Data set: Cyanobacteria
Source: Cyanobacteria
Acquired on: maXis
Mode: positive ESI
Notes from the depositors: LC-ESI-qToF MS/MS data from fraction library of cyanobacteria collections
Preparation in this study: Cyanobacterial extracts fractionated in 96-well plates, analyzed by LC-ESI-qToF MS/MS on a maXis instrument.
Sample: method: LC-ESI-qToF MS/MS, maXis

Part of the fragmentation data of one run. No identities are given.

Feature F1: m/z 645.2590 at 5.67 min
158.966 70
189.933 72
211.131 69
292.077 72
364.177 73
396.371 86
419.731 69
429.657 69
442.269 76
503.795 80
523.683 76
544.203 77
553.758 80
566.287 93
583.758 75
601.344 83
642.238 87
643.238 100

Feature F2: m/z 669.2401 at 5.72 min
413.261 42
505.227 30
509.206 44
523.194 62
523.236 37
524.198 52
533.216 34
534.214 40
539.223 41
540.235 42
541.246 30
551.232 69
553.210 84
554.214 39
568.232 100
569.235 57
570.230 39
581.192 30

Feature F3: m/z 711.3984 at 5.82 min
121.070 63
142.122 62
197.132 98
393.291 67
533.214 58
534.805 53
535.210 62
536.191 54
569.190 71
570.203 100
582.768 59
607.014 64
610.378 63
634.364 56
658.296 53
658.648 64
708.342 54
708.411 57

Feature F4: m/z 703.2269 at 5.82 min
303.122 28
529.187 41
543.197 33
545.215 38
563.273 31
565.248 28
565.293 41
570.195 50
581.211 51
599.232 63
601.232 30
616.233 100
617.230 28
625.216 37
637.310 29
643.216 41
658.235 28
701.292 28

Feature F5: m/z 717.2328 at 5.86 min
490.204 9
491.256 8
499.259 6
534.238 8
535.235 38
536.238 18
537.236 10
556.227 9
557.205 9
565.258 7
569.186 34
570.182 9
581.195 7
598.204 7
614.225 8
641.199 11
643.244 8
715.239 100

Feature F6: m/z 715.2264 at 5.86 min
491.243 27
501.227 19
535.229 85
536.240 31
537.260 17
553.214 18
555.219 24
569.183 100
570.193 24
579.208 25
580.210 18
597.202 17
602.227 21
603.232 22
614.221 61
615.220 28
642.208 28
687.290 17

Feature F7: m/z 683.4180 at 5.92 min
143.061 79
188.149 70
226.180 81
243.153 73
297.891 81
371.168 75
382.208 81
408.935 71
520.210 97
555.272 70
564.299 78
578.184 73
585.231 71
593.246 92
599.277 83
617.153 86
647.428 73
665.331 100

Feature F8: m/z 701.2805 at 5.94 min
537.248 19
537.283 37
563.209 20
564.261 22
565.253 27
566.279 28
567.281 29
569.445 19
607.304 19
616.260 20
617.237 21
627.215 31
637.300 100
639.311 20
654.242 22
683.252 34
699.242 23
699.300 39

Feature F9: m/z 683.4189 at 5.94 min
190.073 63
348.292 51
355.268 62
385.159 59
419.185 69
488.277 59
494.980 51
502.897 63
540.763 51
565.273 100
612.233 55
612.272 78
613.721 52
616.149 62
616.812 53
628.230 76
632.205 57
681.309 56

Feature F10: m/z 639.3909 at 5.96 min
122.102 75
152.015 72
211.123 66
311.109 75
333.251 79
368.228 67
400.133 68
408.766 68
455.654 76
477.366 67
519.237 96
529.782 74
535.245 100
547.286 71
558.315 87
574.820 92
582.263 68
636.309 67

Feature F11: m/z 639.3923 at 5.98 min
127.028 69
250.876 57
417.651 62
488.783 57
496.221 57
501.236 69
515.775 58
538.281 57
549.201 85
551.231 100
553.239 56
567.220 72
568.236 55
578.218 66
596.260 55
620.247 56
623.263 56
637.435 57

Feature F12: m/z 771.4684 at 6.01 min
107.968 82
121.932 74
157.099 76
203.044 77
235.114 76
247.201 77
314.280 79
511.251 89
542.690 76
551.302 81
560.787 74
564.682 79
572.750 79
621.075 92
644.570 79
667.756 77
696.803 100
768.420 92

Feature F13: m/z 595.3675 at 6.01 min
112.045 100
133.097 81
182.065 80
184.060 73
200.931 84
214.121 81
239.209 77
310.698 78
314.163 94
320.225 100
322.147 83
411.741 83
473.174 81
492.309 70
575.996 83
592.328 80
592.717 72
593.236 86

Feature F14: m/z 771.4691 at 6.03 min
105.074 80
196.166 61
215.130 63
263.195 66
285.129 100
287.145 77
325.198 67
409.064 76
453.189 60
479.263 86
525.256 63
690.420 63
710.409 61
728.517 63
751.505 61
766.731 64
769.540 84
769.603 64

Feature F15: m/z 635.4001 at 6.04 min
133.079 80
147.115 68
224.125 68
243.121 86
280.893 73
285.219 65
346.255 71
383.165 89
431.309 67
541.778 67
547.370 70
556.271 67
573.422 95
586.305 100
595.774 74
610.348 67
632.535 74
633.389 71

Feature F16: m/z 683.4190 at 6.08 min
164.111 98
243.114 66
252.085 56
308.184 57
378.183 61
417.390 60
419.224 77
458.368 69
493.683 70
495.746 70
524.221 77
548.520 66
583.455 70
595.842 62
597.329 67
677.750 61
680.393 66
681.449 100

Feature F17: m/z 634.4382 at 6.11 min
123.111 84
163.080 100
163.118 89
247.208 93
259.111 84
301.144 87
313.673 86
333.255 95
400.172 80
419.246 87
430.916 82
444.208 98
491.280 80
494.811 84
526.438 91
540.188 82
583.273 80
617.448 82

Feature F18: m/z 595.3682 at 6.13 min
160.119 29
169.123 35
171.060 37
177.133 33
185.109 32
200.101 55
222.163 37
243.116 30
388.898 35
419.230 35
437.810 30
467.313 32
509.266 100
510.282 48
521.018 32
524.289 42
532.345 31
547.299 36

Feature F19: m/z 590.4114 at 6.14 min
137.132 71
163.118 67
199.138 70
259.136 77
277.146 79
317.995 80
374.169 71
406.215 67
431.726 80
447.263 70
469.245 68
526.662 91
541.712 88
545.150 100
573.398 95
587.420 68
588.176 68
588.292 99

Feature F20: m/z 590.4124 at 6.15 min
163.113 28
177.109 27
178.117 30
190.073 42
235.136 31
247.208 28
248.207 29
335.121 27
353.222 29
394.839 28
479.237 27
509.258 29
545.550 35
556.867 30
573.403 100
574.397 53
577.055 27
587.212 42

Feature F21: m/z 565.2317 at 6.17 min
208.206 33
219.145 39
357.120 40
387.196 39
407.242 34
410.853 36
448.367 41
493.249 37
497.187 36
502.777 42
505.223 33
519.227 50
521.214 42
522.224 82
529.813 34
548.744 41
550.223 100
551.224 64

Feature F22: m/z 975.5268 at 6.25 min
303.083 41
405.134 100
577.700 42
588.229 53
645.282 39
689.336 43
713.345 41
715.350 41
731.347 43
758.380 45
761.349 46
775.365 62
776.372 43
799.396 52
860.459 55
873.445 83
874.444 74
900.318 39

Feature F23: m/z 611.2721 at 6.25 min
142.124 40
246.088 37
274.885 44
316.156 36
370.141 38
390.882 35
422.230 47
450.177 37
463.221 40
475.475 46
496.248 39
509.206 100
560.725 36
567.251 53
582.279 48
583.248 59
596.266 82
608.373 40

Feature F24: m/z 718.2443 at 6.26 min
412.272 47
493.258 67
502.229 57
520.253 79
537.247 60
538.234 47
544.204 47
570.203 47
571.213 75
571.251 47
572.247 56
581.245 49
599.225 77
616.238 100
617.247 58
643.224 89
644.237 56
715.243 53

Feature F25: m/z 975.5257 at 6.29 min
158.056 16
196.043 16
282.895 21
296.121 18
325.186 19
363.090 20
690.357 17
787.348 16
799.367 70
800.376 40
839.428 21
873.447 80
874.446 57
875.426 19
883.468 30
901.476 100
902.491 36
904.494 21

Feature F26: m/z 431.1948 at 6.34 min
148.087 24
162.067 21
163.090 20
167.215 26
187.109 26
191.990 22
205.120 100
206.124 45
249.085 23
332.216 21
333.770 20
350.896 21
351.142 23
359.188 29
359.225 21
370.846 21
400.264 25
400.909 28

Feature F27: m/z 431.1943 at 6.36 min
105.074 18
129.073 16
155.087 19
163.074 22
175.112 18
205.122 100
206.126 28
226.955 45
281.073 17
290.127 20
318.837 16
347.393 16
359.185 24
382.168 19
388.890 17
389.184 16
399.122 18
429.315 17

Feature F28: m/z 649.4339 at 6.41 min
119.081 61
151.162 62
230.064 78
376.023 71
447.159 65
472.845 61
479.350 68
492.666 76
499.457 69
502.023 73
506.246 69
513.743 61
515.888 65
516.272 68
552.728 65
572.122 81
580.761 100
647.308 81

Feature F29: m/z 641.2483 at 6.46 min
189.084 9
358.121 8
407.222 8
454.898 9
495.206 18
516.195 10
536.786 10
547.234 12
554.217 10
556.230 8
568.235 60
569.230 22
571.237 13
581.265 11
611.991 9
639.282 16
639.409 91
641.258 100

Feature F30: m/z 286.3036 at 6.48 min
91.111 31
147.009 42
157.104 42
193.189 33
196.989 37
204.891 33
215.033 35
222.893 33
225.217 36
240.908 31
242.105 35
245.103 33
245.156 36
246.941 41
268.797 31
270.075 30
284.160 100
284.289 38

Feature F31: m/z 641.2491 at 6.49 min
119.083 9
135.059 10
227.127 9
279.041 9
495.218 13
496.200 12
516.204 9
550.246 14
551.226 10
559.255 9
561.253 9
566.252 15
567.257 10
568.229 27
623.262 13
639.278 24
639.405 100
641.258 60

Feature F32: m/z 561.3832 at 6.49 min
121.066 91
140.108 71
241.196 69
256.037 80
261.200 95
293.176 80
354.874 78
367.149 75
408.838 64
430.201 69
432.272 82
448.245 64
465.117 71
490.491 100
518.998 84
531.248 78
546.745 91
547.246 71

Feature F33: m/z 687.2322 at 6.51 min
169.105 20
331.332 23
382.274 20
472.720 22
535.239 27
549.251 100
550.249 58
573.985 21
607.127 21
608.269 20
613.238 31
628.235 66
629.240 45
647.363 31
669.851 21
679.788 32
683.433 47
684.435 30

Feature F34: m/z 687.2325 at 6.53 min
419.198 19
434.257 20
465.109 19
504.213 19
533.251 22
534.258 20
536.248 31
547.775 20
549.244 100
550.247 34
556.206 33
561.188 21
628.239 79
629.238 22
668.765 19
683.417 25
684.440 29
685.327 23

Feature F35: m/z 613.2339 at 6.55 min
129.159 70
155.065 69
211.146 73
278.145 74
381.100 78
443.228 65
478.462 69
486.309 70
522.382 78
534.270 89
535.260 89
566.836 72
580.767 73
609.386 87
610.400 99
611.228 100
611.241 85
611.336 88

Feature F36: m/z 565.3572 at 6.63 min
145.106 48
210.106 52
226.951 67
233.117 72
314.223 50
320.171 51
336.182 50
362.936 87
405.690 57
422.245 49
435.247 57
465.233 100
495.261 98
510.253 71
518.849 53
542.755 55
551.012 57
562.392 57

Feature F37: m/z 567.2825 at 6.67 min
407.221 11
408.224 12
421.236 33
422.240 13
423.244 12
435.256 10
448.270 10
450.060 11
465.219 17
479.245 36
480.260 16
493.263 16
494.266 18
495.270 19
523.220 11
538.246 15
563.846 10
565.369 100

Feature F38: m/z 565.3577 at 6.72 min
54.936 59
139.057 56
198.055 70
271.152 65
292.911 74
421.249 91
421.344 64
482.266 58
494.264 100
495.251 56
499.751 56
512.742 58
546.778 63
553.702 59
556.290 68
562.392 75
563.335 96
563.404 75

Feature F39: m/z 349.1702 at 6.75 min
72.054 43
105.068 52
140.920 63
185.112 53
253.148 53
270.322 62
271.317 46
278.893 46
295.065 49
304.267 47
307.972 47
323.102 48
327.190 57
331.039 60
331.992 44
340.749 56
347.219 100
347.297 55

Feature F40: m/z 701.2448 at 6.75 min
183.162 22
202.126 21
461.331 34
535.232 34
549.255 100
555.220 28
556.214 26
565.277 28
566.279 31
589.819 23
596.784 23
597.272 23
609.270 37
611.246 23
628.231 96
629.241 31
697.452 26
698.450 38

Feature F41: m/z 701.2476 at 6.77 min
198.983 15
535.234 16
535.482 15
544.120 15
549.246 66
550.249 25
565.276 28
581.216 16
609.279 19
624.290 29
628.239 100
629.230 42
630.255 21
631.243 16
683.249 17
685.206 13
697.452 51
698.444 26

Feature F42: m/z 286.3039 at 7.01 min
91.058 18
111.118 37
121.077 24
146.161 26
157.122 23
173.007 17
174.137 20
189.004 22
195.993 24
199.025 19
200.156 28
208.094 22
225.104 23
260.914 27
268.264 18
268.301 48
269.912 22
284.331 100

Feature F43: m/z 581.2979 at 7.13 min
122.095 35
155.127 40
384.206 36
421.240 90
422.243 100
459.370 44
484.169 36
493.262 50
494.259 41
494.287 78
517.028 40
553.283 81
554.293 43
557.333 35
578.427 47
579.240 39
579.331 42
579.380 90

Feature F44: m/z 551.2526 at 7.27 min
154.088 49
209.971 56
232.218 44
247.067 54
288.928 74
415.080 53
421.189 44
437.860 55
439.348 52
454.750 57
461.227 98
463.216 100
475.181 50
477.292 46
492.243 45
548.845 71
549.289 47
549.364 53

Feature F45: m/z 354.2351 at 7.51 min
105.070 29
136.960 27
139.073 31
140.068 28
155.043 28
159.082 30
173.097 28
177.167 31
187.145 44
205.161 34
215.141 55
216.148 47
220.945 31
233.154 100
271.087 27
288.928 44
327.254 32
336.226 60

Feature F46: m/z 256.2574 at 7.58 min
88.041 77
114.943 100
122.102 78
144.137 82
158.150 68
175.977 77
179.136 80
189.002 77
189.163 62
194.930 65
206.092 78
206.916 75
209.158 67
213.042 67
213.927 62
229.192 85
235.093 67
246.757 70

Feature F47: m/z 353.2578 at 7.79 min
153.898 61
193.159 59
227.034 59
233.147 100
237.998 54
238.047 68
257.163 73
263.231 59
278.152 62
288.919 65
292.206 68
295.088 58
321.730 66
322.698 59
331.301 55
336.296 58
338.348 57
351.199 55

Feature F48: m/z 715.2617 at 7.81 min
226.949 45
386.210 30
473.715 26
483.683 30
521.382 27
548.325 25
566.305 30
577.284 100
578.291 39
587.491 32
607.760 26
629.225 26
636.298 34
639.274 27
656.270 53
685.748 26
699.250 30
713.407 30

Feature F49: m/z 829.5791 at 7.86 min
158.958 71
226.950 100
256.143 76
301.140 85
372.923 95
381.236 69
405.261 68
455.939 76
550.265 71
578.902 71
583.278 69
603.132 68
661.773 76
682.188 71
687.787 92
744.201 71
770.374 69
783.578 71

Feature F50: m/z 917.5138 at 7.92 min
201.036 44
347.099 60
359.094 39
363.089 49
461.956 48
547.129 40
547.245 42
559.248 50
569.337 45
632.338 61
647.708 47
661.307 40
677.983 41
703.355 61
727.251 40
759.412 100
831.961 43
851.739 40

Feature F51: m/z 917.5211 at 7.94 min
125.018 51
226.954 100
257.065 58
259.089 49
358.902 51
373.069 53
413.270 62
518.845 51
559.493 70
576.268 55
631.340 75
647.602 52
671.316 49
677.968 83
717.338 51
789.996 82
858.968 66
899.599 52

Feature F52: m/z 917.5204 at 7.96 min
168.934 80
229.081 100
302.115 96
313.093 80
319.236 95
334.118 96
386.078 93
397.741 84
520.447 84
547.297 93
676.292 87
677.995 82
707.396 98
717.399 84
745.410 85
746.413 96
855.309 91
869.735 87

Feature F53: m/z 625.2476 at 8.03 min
226.950 35
451.210 74
475.243 38
492.201 47
493.268 65
494.271 46
503.207 35
504.235 49
521.258 53
524.238 49
537.253 47
538.256 99
539.258 43
547.230 46
565.245 100
582.272 44
607.259 65
623.259 49

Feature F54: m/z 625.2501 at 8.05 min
451.212 43
465.229 28
466.236 66
467.242 22
479.245 19
491.208 23
492.210 22
493.255 48
503.244 42
521.253 38
522.256 26
523.232 34
537.250 24
538.255 93
539.259 28
547.236 29
565.243 100
566.246 30

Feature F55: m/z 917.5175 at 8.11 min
181.073 44
266.938 52
285.210 56
288.920 49
453.953 55
484.235 45
500.865 64
525.394 59
532.801 47
639.257 45
677.965 55
727.450 52
731.361 64
780.029 53
788.707 60
799.189 50
843.466 100
884.281 50

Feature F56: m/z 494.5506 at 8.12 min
105.067 63
158.969 79
219.747 73
222.939 84
288.923 100
310.117 91
399.974 69
406.352 66
413.254 73
428.236 89
445.797 74
453.177 73
464.209 63
470.948 91
471.255 61
471.761 66
477.423 63
492.226 81

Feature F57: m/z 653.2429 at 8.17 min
170.997 19
257.173 19
370.245 19
471.764 19
480.262 19
482.918 18
509.221 21
537.285 21
546.309 27
546.849 26
548.241 26
550.247 21
566.254 100
567.251 24
568.253 20
587.333 19
589.380 19
651.241 39

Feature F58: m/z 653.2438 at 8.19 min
281.134 46
320.214 42
489.238 47
507.207 55
516.213 55
522.270 44
523.275 59
534.231 43
549.238 45
550.253 77
551.237 47
566.250 100
567.258 51
568.265 41
580.503 42
594.032 43
650.934 64
651.403 52

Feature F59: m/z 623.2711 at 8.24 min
477.227 37
485.231 33
503.244 56
504.252 32
515.244 34
517.227 32
521.255 33
522.221 30
531.238 72
532.242 36
549.244 53
550.258 100
551.259 72
552.263 41
559.236 90
577.245 52
605.279 58
606.277 29

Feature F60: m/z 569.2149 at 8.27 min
165.127 39
274.048 39
311.252 77
325.314 45
362.925 62
368.853 61
392.775 39
423.226 42
426.841 40
430.914 100
464.818 44
501.329 46
531.341 42
534.341 44
542.673 41
554.256 57
566.340 42
567.444 45

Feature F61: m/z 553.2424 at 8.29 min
119.047 61
135.057 77
158.961 67
226.953 73
263.134 70
305.174 71
333.153 74
369.962 61
383.170 71
419.178 100
420.187 70
436.155 79
464.333 60
506.811 60
509.998 69
520.011 70
537.433 71
537.806 69

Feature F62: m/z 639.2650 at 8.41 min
237.142 37
422.223 37
428.721 36
451.210 90
452.219 39
466.225 47
493.259 59
503.241 74
521.253 72
522.258 40
524.228 38
537.255 45
538.258 100
539.263 47
547.243 59
565.242 75
566.249 79
606.896 43

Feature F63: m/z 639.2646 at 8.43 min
451.213 62
452.213 23
465.228 43
466.232 62
467.233 26
492.216 38
493.258 41
494.257 25
495.276 26
503.247 40
521.254 69
523.236 48
538.255 100
539.261 43
565.242 65
566.250 54
581.245 21
637.300 57

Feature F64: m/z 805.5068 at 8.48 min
226.954 44
262.921 30
323.034 30
325.227 32
335.096 31
358.144 33
365.089 34
437.195 29
559.425 42
691.729 30
725.443 31
749.663 33
750.115 30
755.871 29
785.452 100
787.435 36
799.841 33
801.384 38

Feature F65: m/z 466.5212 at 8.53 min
111.040 63
133.104 70
220.928 65
242.282 70
246.229 78
251.211 100
275.840 72
311.190 72
338.298 73
369.701 68
374.369 67
378.656 90
382.223 83
384.995 65
419.055 75
430.268 73
456.194 97
457.764 77

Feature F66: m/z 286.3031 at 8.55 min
64.001 53
81.073 41
141.168 43
155.107 38
173.977 39
187.083 50
192.015 38
217.874 42
220.931 80
229.195 44
238.942 38
241.279 44
247.894 49
255.710 50
267.270 52
268.273 50
268.301 100
271.241 44

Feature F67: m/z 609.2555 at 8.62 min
361.054 8
422.242 8
435.211 25
463.216 17
469.825 7
477.227 20
478.237 23
479.239 14
504.247 7
505.251 9
521.224 12
534.272 10
535.239 11
536.242 16
550.259 100
551.261 49
591.262 14
592.257 7

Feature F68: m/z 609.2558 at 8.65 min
435.216 10
450.246 11
451.241 6
463.211 14
464.213 6
477.229 16
478.230 18
521.211 9
521.251 7
533.253 6
535.234 6
536.234 8
549.247 5
550.258 100
551.263 38
552.258 9
565.275 5
591.252 5

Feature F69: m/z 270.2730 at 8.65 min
119.083 90
161.136 90
162.932 94
200.113 98
230.946 100
237.176 92
247.101 83
268.152 85

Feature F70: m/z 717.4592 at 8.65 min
183.142 87
289.189 85
347.356 95
361.141 100
407.327 75
465.163 82
475.382 84
494.568 76
545.416 84
555.314 80
559.348 75
638.426 84
643.242 73
648.072 82
660.652 76
701.383 91
715.404 78
715.532 75

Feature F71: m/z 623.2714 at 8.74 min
476.220 42
477.223 37
479.246 56
485.227 51
486.200 42
486.865 40
515.236 38
521.228 40
531.238 100
533.245 37
549.256 44
550.254 62
551.261 65
552.268 48
559.230 47
577.256 37
605.269 38
606.282 45

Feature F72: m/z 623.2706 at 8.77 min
226.956 53
476.214 100
477.218 58
479.272 47
487.202 50
504.249 49
509.238 56
515.248 56
522.228 63
550.267 78
551.264 79
559.233 78
577.231 62
605.276 53
605.317 67
620.421 59
621.400 46
621.448 53

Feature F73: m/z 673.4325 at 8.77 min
158.958 69
226.950 98
235.133 84
314.718 78
325.166 85
348.132 85
393.046 75
404.816 75
436.296 84
448.907 73
463.363 80
509.804 82
538.905 91
541.412 80
544.914 100
554.311 73
582.773 89
670.434 80

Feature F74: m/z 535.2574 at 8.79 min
273.728 34
380.183 29
419.233 32
433.202 47
434.251 46
435.253 61
447.211 29
461.190 25
461.233 29
462.243 48
505.257 26
507.274 46
508.274 23
509.290 40
521.252 29
532.300 25
533.251 100
533.448 30
